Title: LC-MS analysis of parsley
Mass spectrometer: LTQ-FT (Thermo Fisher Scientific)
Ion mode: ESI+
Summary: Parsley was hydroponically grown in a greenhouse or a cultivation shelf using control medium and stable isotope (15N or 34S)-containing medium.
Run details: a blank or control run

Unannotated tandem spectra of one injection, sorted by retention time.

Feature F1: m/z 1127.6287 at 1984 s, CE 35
- [682.9374,214]
- [870.6375,285]
- [1007.4556,289]
- [1036.1515,237]
- [1071.7195,203]
- [1086.4758,738]
- [1103.4078,999]

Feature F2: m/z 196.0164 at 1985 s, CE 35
- [89.0118,28]
- [110.0288,37]
- [124.1014,44]
- [132.9995,41]
- [138.0489,999]
- [138.9727,100]
- [151.1541,104]
- [152.0491,34]
- [154.9618,857]
- [163.0542,24]
- [172.8827,43]
- [175.1819,33]
- [177.8107,93]
- [179.1490,26]

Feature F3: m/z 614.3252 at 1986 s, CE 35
- [376.1207,43]
- [381.3866,188]
- [413.4234,48]
- [427.9667,159]
- [463.3285,43]
- [464.7028,89]
- [466.4755,172]
- [479.1649,110]
- [496.1741,110]
- [499.1728,98]
- [543.3040,60]
- [545.4086,103]
- [551.9177,225]
- [555.6487,141]
- [567.7438,290]
- [578.8768,122]
- [588.6501,43]
- [594.9883,56]
- [595.7599,351]
- [596.4918,345]
- [598.6456,126]
- [602.8901,999]

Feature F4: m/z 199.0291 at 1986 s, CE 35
- [66.9655,44]
- [69.0117,119]
- [72.0772,49]
- [79.0166,55]
- [81.0426,117]
- [83.0021,231]
- [85.9205,40]
- [93.0737,127]
- [95.0189,124]
- [97.0464,256]
- [100.0209,72]
- [106.9294,180]
- [110.8959,229]
- [114.0730,98]
- [121.0875,140]
- [125.0938,43]
- [128.0319,66]
- [135.0674,27]
- [157.9269,999]
- [170.9863,29]
- [180.1878,52]
- [181.1535,85]

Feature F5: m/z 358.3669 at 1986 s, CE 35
- [106.0410,28]
- [268.2517,29]
- [296.2945,51]
- [312.2821,49]
- [314.2684,50]
- [317.0408,48]
- [340.3751,999]
- [341.3621,89]

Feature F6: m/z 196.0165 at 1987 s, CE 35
- [109.9930,38]
- [132.9404,25]
- [138.0072,999]
- [139.0441,132]
- [151.1159,29]
- [151.9309,38]
- [154.9203,705]
- [163.0789,28]
- [172.9037,37]
- [178.1352,98]
- [180.1127,33]

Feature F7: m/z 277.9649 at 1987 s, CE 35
- [84.9530,32]
- [157.1478,29]
- [174.0231,23]
- [177.0310,41]
- [192.0440,23]
- [192.9600,58]
- [194.1900,33]
- [195.0554,94]
- [200.8361,29]
- [213.9742,22]
- [215.0909,58]
- [217.0710,86]
- [231.0952,116]
- [231.9915,83]
- [235.2363,999]
- [236.2708,274]
- [237.0348,873]
- [249.7263,60]
- [254.9673,73]
- [259.1718,188]
- [260.1377,189]
- [261.0746,86]

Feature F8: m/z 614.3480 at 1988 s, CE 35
- [272.0309,104]
- [301.0494,94]
- [371.1499,57]
- [438.2939,167]
- [468.4584,168]
- [481.4351,163]
- [524.6208,614]
- [528.7130,129]
- [540.7012,184]
- [543.0710,113]
- [550.1899,90]
- [552.6582,54]
- [558.8704,70]
- [568.1479,374]
- [570.5012,159]
- [571.7112,90]
- [572.9103,506]
- [578.9022,918]
- [581.9147,204]
- [587.1640,499]
- [596.1088,999]
- [605.4824,419]

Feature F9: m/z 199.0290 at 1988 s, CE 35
- [66.9760,46]
- [68.9870,159]
- [72.0675,48]
- [78.8926,54]
- [81.0314,119]
- [82.9664,213]
- [86.0305,63]
- [93.0036,113]
- [94.9913,142]
- [96.9695,236]
- [98.0562,36]
- [100.0973,95]
- [107.1013,129]
- [110.9208,172]
- [113.9777,80]
- [121.0128,134]
- [125.0932,56]
- [128.0751,48]
- [156.2030,37]
- [157.9245,999]
- [180.1512,52]
- [181.0409,74]

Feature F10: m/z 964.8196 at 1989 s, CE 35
- [530.3623,75]
- [908.8348,150]
- [918.9230,999]
- [920.4999,87]

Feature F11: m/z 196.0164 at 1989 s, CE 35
- [109.9600,26]
- [124.0040,22]
- [132.9918,28]
- [137.9763,999]
- [139.1014,114]
- [150.9973,25]
- [152.0267,52]
- [153.0340,25]
- [154.9024,720]
- [163.0249,28]
- [178.1622,60]

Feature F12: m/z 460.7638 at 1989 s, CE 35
- [170.9842,101]
- [256.2024,177]
- [259.2154,174]
- [268.2513,142]
- [310.1851,115]
- [333.0393,285]
- [347.1300,130]
- [386.0790,418]
- [397.8346,116]
- [414.0646,149]
- [414.8791,145]
- [417.2655,146]
- [419.1701,999]
- [419.8858,112]
- [433.3383,171]
- [437.2177,258]
- [438.3654,269]
- [440.9581,427]
- [442.7381,432]
- [443.3910,308]
- [448.4167,248]
- [460.7582,113]
